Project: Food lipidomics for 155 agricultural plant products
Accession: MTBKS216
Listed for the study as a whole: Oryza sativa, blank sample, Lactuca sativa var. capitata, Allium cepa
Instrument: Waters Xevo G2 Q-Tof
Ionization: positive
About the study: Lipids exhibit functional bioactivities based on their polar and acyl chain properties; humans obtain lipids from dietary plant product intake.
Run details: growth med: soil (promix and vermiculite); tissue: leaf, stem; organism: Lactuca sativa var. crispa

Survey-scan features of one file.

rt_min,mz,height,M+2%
9.33,673.479,4.7e2,-
9.33,1019.855,3.8e2,-
9.33,716.501,3.4e2,-
9.35,188.957,7.2e2,-
9.35,785.526,5.4e2,-
9.35,1018.840,3.4e2,-
9.35,1371.269,9.3e2,-
9.35,1513.393,3.8e2,-
9.36,715.517,6.3e2,-
9.36,710.475,5.4e2,-
9.36,907.817,4.1e2,-
9.36,779.768,3.6e2,-
9.36,909.652,3.4e2,-
9.36,783.526,3.3e2,-
9.37,881.810,1.2e3,-
9.37,149.022,5.8e2,-
9.37,546.505,5.7e2,-
9.37,921.844,5.6e2,-
9.37,850.598,5.2e2,-
9.37,677.633,4.8e2,-
9.37,942.855,4.5e2,-
9.39,1359.273,1.2e3,58
9.39,1372.291,7.6e2,-
9.39,682.643,6.8e2,-
9.39,882.847,5.2e2,-
9.39,722.674,4.4e2,-
9.39,708.650,4.3e2,-
9.39,942.830,4.2e2,-
9.40,1372.265,9.4e2,-
9.40,716.516,6.3e2,-
9.40,969.878,4.9e2,-
9.40,1374.296,3.6e2,-
9.40,859.796,3.3e2,-
9.41,1359.263,1.0e3,-
9.41,780.748,4.5e2,-
9.41,736.658,4.0e2,-
9.41,688.696,3.9e2,-
9.41,697.512,3.6e2,-
9.42,737.693,4.3e2,-
9.42,904.832,1.6e3,-
9.42,930.857,8.8e2,-
9.42,169.132,6.2e2,-
9.43,991.926,8.3e2,-
9.43,758.564,5.5e2,-
9.43,893.540,5.4e2,-
9.44,536.436,1.1e3,-
9.44,735.671,6.0e2,-
9.44,718.535,3.5e2,-
9.44,645.654,9.2e2,-
9.44,866.837,3.5e2,-
9.44,1033.878,3.3e2,-
9.45,872.578,8.1e2,-
9.45,722.707,6.8e2,-
9.45,562.530,3.7e2,-
9.45,688.509,3.5e2,-
9.45,391.287,1.2e3,-
9.45,682.657,4.1e2,-
9.46,831.698,4.9e2,-
9.46,956.844,4.8e2,-
9.46,695.480,4.6e2,-
9.46,723.679,4.3e2,-
9.46,894.553,3.8e2,-
9.46,114.092,3.3e2,-
9.46,691.499,7.8e2,-
9.46,279.157,3.2e2,-
9.46,697.463,8.7e2,-
9.46,832.803,4.7e2,-
9.46,155.118,3.7e2,-
9.47,1006.893,9.3e2,-
9.47,188.959,8.9e2,-
9.47,695.463,8.0e2,-
9.47,782.569,6.3e2,-
9.47,147.934,5.9e2,-
9.47,981.884,5.5e2,-
9.47,645.667,4.4e2,-
9.47,872.813,3.6e2,-
9.47,139.122,3.3e2,-
9.47,149.930,8.6e2,-
9.47,715.515,6.4e2,-
9.47,894.538,3.8e2,-
9.48,893.548,7.8e2,-
9.48,645.646,6.9e2,-
9.48,392.296,6.4e2,-
9.48,710.479,5.0e2,-
9.48,737.707,3.9e2,-
9.48,1007.891,7.3e2,-
9.48,856.821,5.6e2,-
9.48,756.547,4.1e2,-
9.49,691.512,6.9e2,-
9.49,823.733,5.1e2,-
9.49,882.832,3.7e2,-
9.49,931.840,6.6e2,-
9.49,646.657,4.0e2,-
9.49,167.034,3.5e2,-
9.50,170.129,8.4e2,-
9.50,713.488,6.1e2,-
9.50,410.394,3.8e2,-
9.50,690.508,1.6e3,-
9.50,688.480,6.5e2,-
9.50,768.758,4.8e2,-
9.50,857.786,3.3e2,-
9.50,694.640,1.5e3,-
9.50,957.870,3.6e2,-
9.52,716.513,5.8e2,-
9.52,409.382,1.1e3,-
9.52,909.652,7.4e2,-
9.52,908.503,4.2e2,-
9.52,856.805,6.5e2,-
9.52,190.961,5.0e2,-
9.52,832.765,3.3e2,-
9.53,147.931,7.9e2,-
9.53,327.307,5.7e2,-
9.53,562.516,5.3e2,-
9.53,129.099,5.0e2,-
9.53,149.924,4.7e2,-
9.53,969.865,4.5e2,-
9.53,768.749,4.1e2,-
9.53,982.864,3.7e2,-
9.53,749.767,3.6e2,-
9.53,689.493,1.0e3,-
9.53,688.491,6.0e2,-
9.53,111.093,3.7e2,-
9.53,968.872,3.6e2,-
9.54,547.513,9.1e2,-
9.54,170.133,6.1e2,-
9.54,392.277,4.3e2,-
9.54,846.800,4.1e2,-
9.54,1425.404,3.8e2,-
9.54,1006.882,3.2e2,-
9.54,907.636,5.4e2,-
9.54,719.458,5.1e2,-
9.54,769.739,4.0e2,-
9.55,861.763,5.1e2,-
9.55,820.775,5.0e2,-
9.55,713.484,6.9e2,-
9.55,429.377,4.5e2,-
9.55,673.475,4.4e2,-
9.55,832.797,4.3e2,-
9.55,697.486,6.6e2,-
9.55,410.382,5.4e2,-
9.55,768.737,4.6e2,-
9.55,968.885,4.2e2,-
9.55,114.093,3.7e2,-
9.55,908.635,3.2e2,-
9.56,547.524,5.2e2,-
9.56,696.455,3.4e2,-
9.56,147.932,7.5e2,-
9.56,756.551,5.8e2,-
9.56,169.134,5.6e2,-
9.56,758.564,4.2e2,-
9.57,958.852,6.7e2,-
9.57,171.151,5.5e2,-
9.57,931.867,5.1e2,-
9.57,861.794,4.8e2,-
9.57,279.159,4.0e2,-
9.57,118.088,3.7e2,-
9.57,575.507,5.1e2,-
9.57,425.799,4.1e2,-
9.57,1061.903,3.9e2,-
9.58,129.106,3.7e2,-
9.58,712.456,3.6e2,-
9.58,536.445,5.0e2,-
9.58,710.472,3.4e2,-
9.59,1023.899,5.8e2,-
9.59,679.637,3.7e2,-
9.59,1025.928,3.2e2,-
9.59,998.909,1.2e3,-
9.59,930.843,7.4e2,-
9.59,691.525,7.0e2,-
9.59,931.823,6.4e2,-
9.59,872.606,5.9e2,-
9.59,894.551,4.1e2,-
9.59,190.957,7.5e2,-
9.59,717.521,3.3e2,-
9.60,664.697,4.7e2,-
9.60,183.147,3.6e2,-
9.60,545.511,1.3e3,-
9.60,188.959,8.0e2,-
9.60,958.853,7.5e2,-
9.60,167.035,3.8e2,-
9.60,984.848,3.5e2,-
9.61,860.832,4.7e2,-
9.61,392.290,4.2e2,-
9.61,1020.854,1.0e3,-
9.61,958.875,7.1e2,-
9.61,1007.897,7.0e2,-
9.61,695.470,4.8e2,-
9.61,697.469,3.8e2,-
9.61,279.161,3.8e2,-
9.62,997.881,5.3e2,-
9.62,831.706,4.6e2,-
9.62,897.811,3.9e2,-
9.62,931.851,3.6e2,-
9.62,536.437,1.0e3,-
9.63,696.664,1.3e3,-
9.63,859.806,5.8e2,-
9.63,241.205,4.7e2,-
9.63,999.916,3.7e2,-
9.63,961.828,3.6e2,-
9.63,872.585,7.6e2,-
